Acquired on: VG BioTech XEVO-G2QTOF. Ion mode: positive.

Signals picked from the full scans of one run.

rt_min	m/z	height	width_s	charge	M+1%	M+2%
6.56	737.333	1.2e2	5	-	-	-
6.56	223.992	1.2e2	3	-	-	-
6.57	443.321	3.8e2	6	-	-	-
6.57	267.171	3.4e2	1	-	-	-
6.57	705.345	1.5e2	1	-	-	-
6.57	139.113	1.2e2	4	-	-	-
6.57	127.041	1.6e2	2	-	-	-
6.57	424.293	1.4e2	3	-	-	-
6.57	190.958	1.2e2	2	-	-	-
6.57	444.319	1.2e2	3	-	-	-
6.57	608.285	2.1e2	1	-	-	-
6.57	285.190	2.0e2	1	-	-	-
6.57	186.955	1.9e2	4	-	-	-
6.57	459.298	1.7e2	2	-	-	-
6.57	112.519	1.4e2	3	-	-	-
6.58	217.197	3.4e2	4	-	-	-
6.58	609.255	2.9e2	1	-	-	-
6.58	525.234	1.8e2	1	-	-	-
6.58	472.271	1.8e2	1	-	-	-
6.58	533.218	1.5e2	1	-	-	-
6.58	707.382	1.2e2	4	-	-	-
6.58	433.240	3.7e2	2	-	-	-
6.58	609.293	2.8e2	2	-	-	-
6.58	293.208	1.7e2	2	-	-	-
6.58	311.195	1.3e2	6	-	-	-
6.59	457.291	2.6e2	3	-	-	-
6.59	454.275	2.1e2	4	-	-	-
6.59	445.248	1.4e2	2	-	-	-
6.59	158.961	5.1e2	19	-	-	-
6.59	443.311	3.4e2	4	-	-	-
6.59	607.265	1.9e2	1	-	-	-
6.59	188.961	1.9e2	1	-	-	-
6.59	285.222	2.3e2	1	-	-	-
6.59	295.229	2.0e2	5	-	-	-
6.59	128.950	1.9e2	4	-	-	-
6.59	504.291	1.6e2	2	-	-	-
6.59	185.082	1.3e2	2	-	-	-
6.59	415.238	1.2e2	1	-	-	-
6.59	153.127	3.3e2	2	-	-	-
6.59	610.268	2.1e2	3	-	-	-
6.59	255.212	1.8e2	3	-	-	-
6.59	305.247	1.8e2	5	-	-	-
6.59	215.178	1.3e2	1	-	-	-
6.59	691.382	1.2e2	2	-	-	-
6.60	532.334	2.2e2	2	-	-	-
6.60	277.214	2.2e2	4	-	-	-
6.60	89.507	1.4e2	9	-	-	-
6.60	110.016	1.3e2	3	-	-	-
6.60	142.124	2.0e2	2	-	-	-
6.60	470.264	1.9e2	7	-	-	-
6.60	121.103	1.4e2	4	-	-	-
6.60	611.290	1.2e2	3	-	-	-
6.60	169.084	3.5e2	3	-	-	-
6.60	365.145	3.4e2	6	-	-	-
6.60	139.109	1.5e2	3	-	-	-
6.60	130.052	1.4e2	3	-	-	-
6.60	111.521	1.3e2	5	-	-	-
6.60	182.985	1.2e2	2	-	-	-
6.63	177.055	3.4e2	8	-	-	-
6.63	527.194	3.2e2	3	-	-	-
6.63	112.519	2.0e2	3	-	-	-
6.63	451.264	1.9e2	3	-	-	-
6.63	158.001	1.7e2	3	-	-	-
6.63	415.220	1.5e2	4	-	-	-
6.63	293.191	4.2e2	3	-	-	-
6.63	588.334	2.8e2	2	-	-	-
6.63	186.956	1.4e2	3	-	-	-
6.63	301.208	1.1e2	3	-	-	-
6.64	563.229	5.6e2	3	-	-	-
6.64	185.133	2.4e2	3	-	-	-
6.64	177.052	1.8e2	4	-	-	-
6.64	493.190	1.8e2	3	-	-	-
6.64	465.222	1.8e2	3	-	-	-
6.64	130.967	1.7e2	3	-	-	-
6.64	293.204	1.7e2	13	-	-	-
6.64	599.285	1.2e2	3	-	-	-
6.64	469.272	2.3e2	3	-	-	-
6.64	452.250	2.2e2	6	-	-	-
6.64	436.259	2.1e2	5	-	-	-
6.64	145.100	2.1e2	2	-	-	-
6.64	163.037	1.6e2	1	-	-	-
6.65	552.235	4.7e2	4	-	-	-
6.65	551.247	4.7e2	4	-	-	-
6.65	184.985	2.3e2	2	-	-	-
6.65	437.258	2.3e2	4	-	-	-
6.65	191.142	1.8e2	2	-	-	-
6.65	507.209	1.7e2	5	-	-	-
6.65	618.317	1.2e2	2	-	-	-
6.65	472.287	3.0e2	4	-	-	-
6.65	486.292	1.9e2	2	-	-	-
6.65	215.180	1.8e2	9	-	-	-
6.65	454.258	1.5e2	3	-	-	-
6.65	534.349	1.4e2	6	-	-	-
6.65	534.238	1.4e2	2	-	-	-
6.66	533.222	7.3e2	3	-	-	-
6.66	472.273	4.1e2	3	-	-	-
6.66	159.117	2.3e2	5	-	-	-
6.66	602.317	2.3e2	3	-	-	-
6.66	836.443	2.1e2	2	1	49	-
6.66	569.246	1.8e2	5	-	-	-
